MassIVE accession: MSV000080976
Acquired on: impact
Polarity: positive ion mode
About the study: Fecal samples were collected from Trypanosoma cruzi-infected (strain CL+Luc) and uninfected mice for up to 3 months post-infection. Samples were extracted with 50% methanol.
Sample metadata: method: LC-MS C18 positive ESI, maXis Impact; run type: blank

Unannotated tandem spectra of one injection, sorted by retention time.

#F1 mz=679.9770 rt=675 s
**over 30%** 676.9716	677.2168	677.4108	677.4664	677.7200	678.4098
**10 to 30%** 87.0487	117.0941	226.9557	313.1950	389.2516	438.2921	447.2888	525.3515	551.3338	554.3749	583.9059	671.9542	676.4552	677.9554
**up to 10%** 526.3456	593.3932

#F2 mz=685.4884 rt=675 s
**over 30%** 81.0382	87.0494	117.0945	158.9693	186.1272	200.1237	216.9252	218.9279	226.9553	255.1636	409.2774	482.3148	496.3335	621.4187	642.4425	666.4477	671.1282	679.4591	681.7249	681.9691	682.2183	683.4470

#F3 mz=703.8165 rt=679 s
**over 30%** 87.0490	158.9678	175.1342	226.9535
**10 to 30%** 90.9815	117.0949	133.0896	203.1298	362.9299	371.2433	380.2451	389.2504	409.2712	438.2896	467.3059	496.3283	505.3400	541.3405	547.3598	547.8708	554.3801	690.4629

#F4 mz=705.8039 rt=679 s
**over 30%** 702.9730	703.2259	703.4749	705.8012
**10 to 30%** 87.0481	203.1305	226.9541	703.7310	703.9728
**up to 10%** 117.0949	145.0917	158.9677	175.1385	475.2886	533.3302	539.3527	554.3791	691.9704	692.2148	692.4810	702.7266	704.2325

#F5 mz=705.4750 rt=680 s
**over 30%** 87.0488	703.2289	705.4722
**10 to 30%** 226.9539	702.9773	703.4827	703.7262
**up to 10%** 157.1258	158.9706	200.1216	203.1284	409.2681	447.2969	467.3145	475.2951	496.3328	525.3525	554.3783	554.8722	649.4156	679.4651	702.4855

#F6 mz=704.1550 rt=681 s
**over 30%** 87.0498	226.9557
**10 to 30%** 99.0856	117.0947	158.9674	175.1400	200.1278	409.2675	417.2435	429.2916	447.2903	460.3035	467.8138	496.8382	525.3541	554.3740	680.4686	690.1296	690.8031	692.2159	702.4777

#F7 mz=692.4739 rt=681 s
**over 30%** 692.4724
**10 to 30%** 117.0942	158.9665	175.1362	216.9269	226.9562	380.2537	409.2755	438.2943	447.3001	467.3199	496.3326	525.3510	554.3806	554.8820	583.4009	612.4189	612.9204	621.4262	641.4368	689.4492	690.4572

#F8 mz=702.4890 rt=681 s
**over 30%** 87.0491	226.9550	698.9514	699.4682
**10 to 30%** 81.0381	115.0807	117.0942	145.0915	158.9700	175.1379	200.1263	203.1275	216.9290	373.2382	417.2496	431.2812	467.3119	475.2934	679.4626	690.1276	690.4725	700.4602

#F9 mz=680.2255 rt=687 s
**over 30%** 676.9576	677.2112	677.4006	677.4558	677.7094	678.4053
**10 to 30%** 87.0502	117.0955	216.9247	226.9563	380.2476	389.2482	438.2838	438.7832	447.2876	496.3428	497.3183	505.3298	525.3510	554.3724	583.3876	677.9626

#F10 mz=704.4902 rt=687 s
**over 30%** 226.9533	702.9832
**10 to 30%** 87.0493	117.0946	158.9662	175.1340	389.2507	409.2706	417.2351	438.2910	447.2902	467.3025	496.3291	525.3588	563.3752	583.3904	612.4144	641.4298	679.4586	699.4709	702.4777	702.7234

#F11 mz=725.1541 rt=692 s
**over 30%** 87.0495	725.1544
**10 to 30%** 203.1316
**up to 10%** 117.0935	145.0901	158.9700	175.1376	216.9297	218.9231	226.9534	233.1811	261.1738	389.2508	389.7350	417.2535	423.2769	438.2829	475.2912	597.8933	612.4261	707.4529	709.4877

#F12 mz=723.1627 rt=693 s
**over 30%** 87.0491	200.1244	203.1306	216.9276	226.9583	706.7252	706.9834	721.4749
**10 to 30%** 81.0363	175.1380	233.1810	261.1755	360.2199	394.2467	423.2789	453.2834	456.2812	467.3138	475.2964	496.3335	525.3596	709.4745

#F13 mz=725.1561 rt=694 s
**over 30%** 725.1509
**10 to 30%** 87.0494	216.9258	226.9541
**up to 10%** 99.0875	108.0909	117.0961	158.9709	175.1358	186.1266	200.1255	203.1322	261.1711	341.1989	417.2490	447.2894	476.3026	554.3799	591.3813	706.4785	706.7398	710.4651

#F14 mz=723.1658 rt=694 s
**over 30%** 87.0489	117.0947	175.1393	200.1271	226.9581	261.1752	707.2324	720.4853
**10 to 30%** 203.1293	216.9249	351.7170	371.2427	399.2401	409.2818	417.2507	467.3109	554.3723	702.9987	706.2326	706.7213	709.8206	721.4830

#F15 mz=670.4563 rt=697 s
**over 30%** 670.4526
**10 to 30%** 90.9836	158.9676	216.9266	226.9550	409.2682	417.2600	438.7885	446.2897	475.3091	496.3359	562.3679	612.4173	666.9548	667.2128	667.4489	667.7822
**up to 10%** 87.0472	405.2446	554.3727	562.8748	666.2192

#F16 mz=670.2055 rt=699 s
**over 30%** 670.2036
**10 to 30%** 158.9662	226.9544	666.7155	666.7781	666.9503	667.1049	667.2039
**up to 10%** 157.1226	380.2479	409.7641	438.2892	446.7864	467.3120	496.3339	554.3688	562.3801	591.3946	666.4575	667.4429	667.7845	668.4581

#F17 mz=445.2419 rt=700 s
**over 30%** 445.2387
**10 to 30%** 175.0373	176.0688	399.2376	443.3077	443.3367
**up to 10%** 341.1923

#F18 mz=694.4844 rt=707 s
**over 30%** 87.0496	117.0938	158.9676	175.1349	186.1289	216.9252	226.9548	409.2657	467.3147	496.3347	505.3461	525.3489	583.3927	583.8994	612.9155	691.4606	691.7258	691.9553	691.9849	692.2208	692.4660
**10 to 30%** 438.2805

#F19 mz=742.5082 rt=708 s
**over 30%** 87.0491	729.1646	739.0034	739.2620	739.4995	739.7567	740.2510
**10 to 30%** 115.0794	158.9657	203.1275	216.9214	226.9553	475.2859	583.8891	591.3618	649.4135	707.4686	728.8284	738.7516	739.9914	740.5104	740.8536

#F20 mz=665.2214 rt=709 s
**over 30%** 158.9652	226.9534
**10 to 30%** 87.0491	90.9805	115.0777	117.0956	157.1238	389.2549	438.2896	438.7913	467.3134	467.8105	496.3319	525.3464	525.8529	554.8762	583.3900	583.8897	612.4160	662.1285	663.4141
**up to 10%** 415.9370

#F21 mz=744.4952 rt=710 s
**over 30%** 744.4960
**10 to 30%** 87.0484	203.1291	742.7549
**up to 10%** 200.1208	226.9508	229.1436	233.1743	341.1951	423.2715	447.2971	525.3572	706.9933	724.8126	725.4914	728.7308	728.9874	729.2591	729.4897	742.4966

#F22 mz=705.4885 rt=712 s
**over 30%** 158.9682	226.9542	702.4802	702.7256	702.9832	703.2267
**10 to 30%** 117.0931	175.1336	294.9396	342.2165	362.9257	438.7936	447.3022	467.3141	496.3224	503.3166	525.8412	555.3588	679.4541	703.4858

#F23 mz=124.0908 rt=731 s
**over 30%** 124.0914
**10 to 30%** 83.0656	107.0650	122.1005
**up to 10%** 66.0389	79.0600	84.0685	106.0710	120.0856	121.0922

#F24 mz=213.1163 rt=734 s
**over 30%** 213.1164
**10 to 30%** 173.0985
**up to 10%** 146.0907
